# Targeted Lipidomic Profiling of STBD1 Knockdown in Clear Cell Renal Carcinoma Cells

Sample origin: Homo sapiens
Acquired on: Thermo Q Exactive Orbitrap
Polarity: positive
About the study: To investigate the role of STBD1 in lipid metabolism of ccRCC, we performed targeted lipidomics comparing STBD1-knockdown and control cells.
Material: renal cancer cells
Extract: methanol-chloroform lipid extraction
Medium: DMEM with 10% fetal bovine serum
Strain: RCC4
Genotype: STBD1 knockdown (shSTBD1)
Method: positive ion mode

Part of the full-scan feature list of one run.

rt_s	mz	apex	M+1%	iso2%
122	348.326	1.6e5	-	-
122	692.416	8.5e4	40	-
122	727.275	4.3e4	-	-
122	581.244	4.1e4	-	-
122	319.284	3.8e4	-	-
122	268.300	3.0e4	-	-
122	637.361	2.6e4	-	-
122	789.582	2.1e4	-	-
124	328.357	4.0e4	-	-
124	521.385	3.4e4	-	-
124	307.311	2.5e4	-	-
125	313.329	1.1e5	-	-
125	429.442	7.8e4	32	-
125	503.377	6.7e4	-	-
125	310.311	6.3e4	-	-
125	510.356	5.5e4	32	-
125	694.521	5.0e4	55	-
125	675.389	4.3e4	-	-
125	368.389	4.2e4	33	-
125	679.419	3.7e4	41	-
125	666.435	3.5e4	-	-
125	473.468	3.4e4	-	-
125	506.361	3.1e4	-	-
125	404.316	3.0e4	-	-
125	286.274	2.6e4	-	-
125	504.343	2.1e4	-	-
125	841.117	2.1e4	-	-
127	438.298	5.0e5	23	-
127	482.361	3.8e5	30	5
127	327.374	1.1e5	24	-
127	695.393	3.1e4	-	-
127	460.282	2.6e4	-	-
130	284.295	2.5e5	19	-
132	508.377	1.0e5	33	-
132	553.257	6.2e4	44	-
132	490.447	5.5e4	-	-
132	385.293	3.2e4	-	-
132	556.399	2.1e4	-	-
133	464.314	1.3e5	26	-
133	440.315	8.8e4	23	-
133	569.231	5.1e4	32	-
133	892.656	2.4e4	-	-
133	578.479	2.4e4	-	-
133	512.432	2.3e4	-	-
135	338.342	2.4e5	24	-
135	351.323	1.8e5	-	-
135	468.403	1.5e5	30	-
135	804.605	5.2e4	-	-
135	695.023	4.1e4	-	-
135	848.631	4.0e4	-	-
137	446.421	4.2e5	29	5
137	650.440	5.0e4	34	-
137	344.316	3.5e4	-	-
138	407.256	1.3e5	20	-
138	745.556	2.7e4	55	-
138	411.171	2.4e4	-	-
138	466.330	2.3e4	-	-
140	424.376	3.3e5	30	4
140	534.452	2.3e5	41	10
140	323.342	1.7e5	25	-
140	447.248	1.5e5	21	-
140	299.258	1.2e5	21	-
140	501.499	4.0e4	36	-
140	463.222	3.6e4	-	-
140	774.576	2.9e4	48	-
140	805.609	2.6e4	-	-
140	425.266	2.3e4	-	-
140	217.105	2.2e4	-	-
142	370.404	3.1e5	23	3
142	300.290	1.0e5	20	-
142	760.579	7.4e4	39	-
142	668.490	2.9e4	-	-
142	537.334	2.9e4	-	-
142	470.324	2.2e4	-	-
143	380.350	1.6e5	22	-
143	312.362	1.6e5	20	-
143	723.542	8.2e4	87	-
143	672.526	7.9e4	47	-
143	716.552	7.8e4	43	-
143	358.349	6.3e4	-	-
143	338.093	5.0e4	-	-
143	676.456	4.5e4	43	-
143	818.602	2.6e4	70	-
143	294.315	2.4e4	-	-
143	898.657	2.3e4	-	-
143	678.493	2.2e4	-	-
143	600.445	2.1e4	-	-
143	870.138	2.1e4	-	-
145	439.214	1.6e5	16	-
145	341.353	1.3e5	26	-
145	425.198	3.8e4	-	-
145	307.311	3.2e4	-	-
145	796.590	2.7e4	112	-
145	663.818	2.1e4	105	-
147	384.384	3.3e4	-	-
147	306.204	2.1e4	-	-
148	355.368	5.5e5	25	-
148	313.358	1.2e5	21	-
148	321.327	1.0e5	25	-
148	628.500	8.2e4	35	-
148	395.436	7.2e4	27	-
148	427.304	5.3e4	-	-
148	328.357	2.2e4	-	-
150	408.293	3.8e5	25	4
150	490.460	2.1e5	33	-
150	430.275	1.2e5	32	-
150	326.305	1.1e5	23	-
150	371.101	3.8e4	28	-
150	470.215	3.6e4	-	-
150	245.733	3.2e4	-	-
150	554.177	2.4e4	-	-
151	428.374	1.0e5	24	-
151	584.474	8.8e4	30	-
151	546.354	7.6e4	31	-
153	314.342	3.7e5	22	-
153	346.347	1.1e5	30	-
153	399.395	6.3e4	30	-
153	395.364	3.8e4	24	-
153	775.078	2.9e4	-	-
153	342.373	2.6e4	-	-
153	847.623	2.5e4	100	-
155	354.337	4.2e5	23	2
155	336.326	2.6e5	25	-
155	392.293	1.3e5	24	11
155	540.448	7.1e4	39	-
155	319.299	3.3e4	-	-
155	563.350	2.4e4	45	-
155	212.201	2.4e4	-	-
155	293.295	2.3e4	-	-
156	557.562	1.4e5	41	9
156	550.388	7.4e4	35	-
156	398.374	6.8e4	23	-
156	579.545	4.6e4	44	-
156	683.166	2.1e4	81	-
158	482.325	3.0e5	27	5
158	369.384	1.2e5	23	-
158	752.564	1.1e5	80	-
158	399.309	3.8e4	-	-
158	504.307	3.2e4	-	-
158	526.289	2.8e4	-	-
158	340.358	2.4e4	-	-
158	620.127	2.3e4	-	-
160	374.363	1.5e5	22	-
160	298.347	1.1e5	26	-
160	825.611	2.8e4	89	-
161	496.422	6.3e4	34	-
161	478.439	6.0e4	36	-
161	906.672	2.5e4	-	-
161	668.825	2.2e4	-	-
163	284.331	1.8e5	19	-
163	408.395	5.6e4	26	-
163	803.598	3.5e4	67	-
163	430.390	2.7e4	-	-
163	899.160	2.3e4	-	-
163	862.648	2.2e4	-	-
165	260.238	3.2e4	-	-
165	818.622	2.8e4	45	-
165	457.329	2.7e4	-	-
166	372.348	6.0e4	22	-
166	413.411	2.8e4	-	-
168	691.530	3.4e5	39	11
168	353.266	1.7e5	22	-
168	713.512	1.5e5	39	-
168	415.236	8.1e4	19	-
168	690.534	7.6e4	-	-
168	686.575	7.0e4	33	-
168	452.395	5.6e4	22	-
168	724.590	5.6e4	46	-
168	714.610	4.9e4	42	-
168	774.595	3.7e4	40	-
168	713.584	3.7e4	-	-
168	520.172	3.4e4	-	-
168	729.487	2.9e4	-	-
168	717.549	2.6e4	-	-
168	707.501	2.3e4	-	-
168	876.645	2.3e4	89	-
168	667.480	2.1e4	-	-
168	453.299	2.1e4	-	-
170	530.406	1.2e5	38	-
170	256.227	3.5e4	-	-
170	712.515	3.2e4	-	-
170	483.225	3.2e4	-	-
170	323.342	3.0e4	-	-
170	520.377	2.7e4	53	-
170	473.196	2.5e4	-	-
170	391.342	2.5e4	-	-
171	431.385	4.5e5	30	4
171	781.585	1.2e5	97	-
171	209.154	7.5e4	15	-
171	487.448	5.0e4	-	-
171	459.416	4.1e4	-	-
171	854.631	4.0e4	70	-
171	730.569	3.6e4	49	-
171	473.432	3.3e4	-	-
171	398.363	2.5e4	-	-
171	623.454	2.1e4	-	-
173	266.173	3.3e5	15	-
173	430.364	3.1e5	25	3
173	221.175	2.9e5	-	-
173	362.303	2.2e5	21	-
173	445.400	1.9e5	34	8
173	211.169	1.7e5	16	-
173	406.293	1.6e5	23	-
173	271.227	1.6e5	20	-
173	227.212	1.3e5	14	-
173	226.180	1.2e5	14	-
173	417.369	1.2e5	25	-
173	270.243	7.5e4	21	-
173	210.185	7.1e4	22	-
173	222.183	6.3e4	-	-
173	371.101	6.1e4	33	21
173	244.191	5.3e4	-	-
173	220.167	4.4e4	-	-
173	383.400	4.1e4	-	-
173	229.180	4.0e4	-	-
173	334.308	3.2e4	-	-
173	624.464	2.8e4	92	-
173	249.170	2.5e4	-	-
173	386.326	2.4e4	-	-
173	673.162	2.4e4	-	-
173	498.364	2.2e4	-	-
175	424.283	5.7e5	25	7
175	457.473	3.1e5	29	-
175	501.500	8.9e4	43	-
175	356.389	4.7e4	-	-
175	508.377	4.7e4	38	-
175	237.149	4.6e4	-	-
175	236.162	4.5e4	-	-
175	832.618	4.1e4	38	-
175	686.542	3.9e4	47	-
175	444.380	3.3e4	-	-
175	609.789	2.7e4	-	-
175	639.474	2.7e4	63	-
175	368.316	2.6e4	-	-
175	601.440	2.3e4	64	-
175	579.427	2.1e4	-	-
176	642.515	3.7e4	-	-
176	266.152	2.6e4	-	-
176	208.170	2.5e4	-	-
176	687.837	2.3e4	110	-
176	422.267	2.2e4	-	-
178	453.168	2.8e4	-	-
178	673.496	2.5e4	76	-
178	905.666	2.4e4	87	-
180	356.352	1.6e5	25	-
180	344.262	4.6e4	23	-
180	833.121	3.1e4	51	-
180	351.374	2.5e4	-	-
181	411.308	1.7e5	21	-
181	340.358	6.5e4	20	-
181	428.410	3.0e4	-	-
181	610.123	2.5e4	59	-
183	510.393	1.4e5	28	-
183	653.284	2.8e4	-	-
183	598.490	2.6e4	-	-
183	670.310	2.4e4	-	-
183	658.487	2.3e4	124	-
185	466.330	3.5e5	24	-
185	488.313	3.6e4	31	-
185	510.294	2.9e4	-	-
185	883.653	2.4e4	104	-
185	707.392	2.3e4	44	-
186	810.606	1.4e5	91	-
186	595.113	2.6e4	86	-
188	362.303	1.6e5	27	-
188	430.364	1.4e5	-	-
188	294.168	4.6e4	-	-
188	643.811	3.7e4	82	-
188	245.175	3.6e4	-	-
188	876.590	3.5e4	82	-
188	227.164	2.8e4	-	-
188	898.604	2.4e4	96	-
188	554.463	2.3e4	-	-
190	408.309	5.7e5	25	-
190	250.178	4.5e5	13	-
190	424.282	2.9e5	26	-
190	244.191	2.1e5	15	-
190	221.175	2.0e5	-	-
190	266.173	1.9e5	-	-
190	431.385	1.8e5	25	-
190	211.169	1.1e5	-	-
190	298.347	9.1e4	27	-
190	445.400	7.4e4	-	-
190	417.369	5.8e4	-	-
190	287.222	5.8e4	-	-
190	236.162	5.8e4	-	-
190	227.212	5.1e4	-	-
190	237.149	4.7e4	-	-
190	220.167	4.5e4	-	-
190	854.579	4.4e4	94	-
190	334.308	3.2e4	-	-
190	430.388	3.2e4	-	-
190	354.410	2.6e4	-	-
190	841.131	2.6e4	-	-
191	391.342	2.6e5	24	-
191	429.298	6.3e4	27	-
191	408.368	4.4e4	25	-
191	573.557	4.1e4	42	-
191	755.882	2.3e4	75	-
193	468.346	1.0e5	26	-
193	692.509	2.8e4	79	-
193	580.438	2.1e4	108	-
195	538.445	1.1e5	33	-
195	539.350	7.1e4	38	-
195	861.639	3.5e4	72	-
195	629.136	2.8e4	101	-
196	454.233	4.1e4	-	-
196	811.555	2.2e4	-	-
196	935.188	2.1e4	66	-
198	368.425	3.7e4	26	-
198	425.198	3.5e4	-	-
198	677.834	2.4e4	117	-
200	839.626	1.3e5	94	-
200	529.531	1.2e5	37	8
200	439.340	8.8e4	24	-
200	832.565	4.4e4	84	-
200	412.415	4.3e4	30	-
200	565.762	3.7e4	78	-
200	614.460	2.4e4	100	-
200	560.087	2.2e4	78	-
201	398.436	4.7e5	32	4
201	565.365	2.5e5	33	6
201	543.384	4.9e4	-	-
201	810.551	4.6e4	85	-
201	562.484	4.1e4	52	-
201	581.339	3.4e4	34	-
203	912.674	2.4e4	118	-
203	726.532	2.3e4	91	-
203	711.857	2.1e4	-	-
205	788.538	5.1e4	71	-
205	663.159	2.8e4	76	-
206	585.779	3.2e4	-	-
208	328.321	1.3e5	19	-
208	386.399	5.5e4	24	-
210	544.392	5.4e4	32	19
210	766.525	4.5e4	73	-
210	340.394	2.8e4	-	-
210	502.345	2.6e4	24	-
210	890.661	2.4e4	100	-
210	599.785	2.1e4	95	-
211	457.287	1.6e5	31	6
211	423.468	1.5e5	30	5
211	558.408	1.2e5	39	-
211	479.269	6.7e4	27	-
211	338.093	4.9e4	-	-
211	298.311	4.0e4	-	-
211	744.512	3.6e4	78	-
211	322.347	3.1e4	-	-
211	648.483	2.8e4	104	-
211	712.191	2.2e4	80	-
216	697.516	2.6e4	64	-
218	316.309	2.6e5	41	-
218	868.648	1.1e5	97	-
218	585.110	5.6e4	113	-
218	631.612	3.6e4	41	-
218	455.335	2.9e4	-	-
218	409.293	2.3e4	-	-
220	284.295	3.6e4	23	-
220	411.309	3.2e4	-	-
220	628.196	3.2e4	55	-
220	722.499	3.1e4	83	-
220	870.152	2.7e4	-	-
220	633.808	2.2e4	115	-
222	552.403	3.2e4	29	-
222	339.288	2.9e4	-	-
222	682.506	2.6e4	134	-
223	588.534	2.3e4	29	-
223	700.485	2.3e4	-	-
228	667.831	3.1e4	78	-
228	619.133	2.1e4	86	-
228	919.682	2.1e4	-	-
230	585.594	6.3e4	44	-
230	529.372	2.3e4	-	-
232	747.536	2.1e4	81	-
234	897.669	1.1e5	94	-
234	602.464	9.8e4	42	82
234	423.345	8.0e4	22	-
234	383.352	5.1e4	-	-
234	838.559	2.4e4	51	-
234	365.342	2.3e4	-	-
235	651.405	2.2e5	40	10
235	673.387	1.1e5	41	-
235	427.340	5.9e4	22	-
235	725.522	3.4e4	79	-
235	418.880	3.3e4	-	-
235	310.311	3.2e4	-	-
235	816.576	3.0e4	51	-
235	653.156	2.5e4	102	-
235	524.453	2.3e4	-	-
235	295.957	2.1e4	-	-
235	502.317	2.1e4	37	-
237	266.173	2.5e4	-	-
237	598.782	2.1e4	-	-
240	703.509	4.1e4	71	-
242	681.496	4.4e4	76	-
242	426.467	2.9e4	41	-
242	491.444	2.4e4	-	-
242	701.854	2.1e4	126	-
244	687.177	2.5e4	103	-
244	480.427	2.2e4	-	-
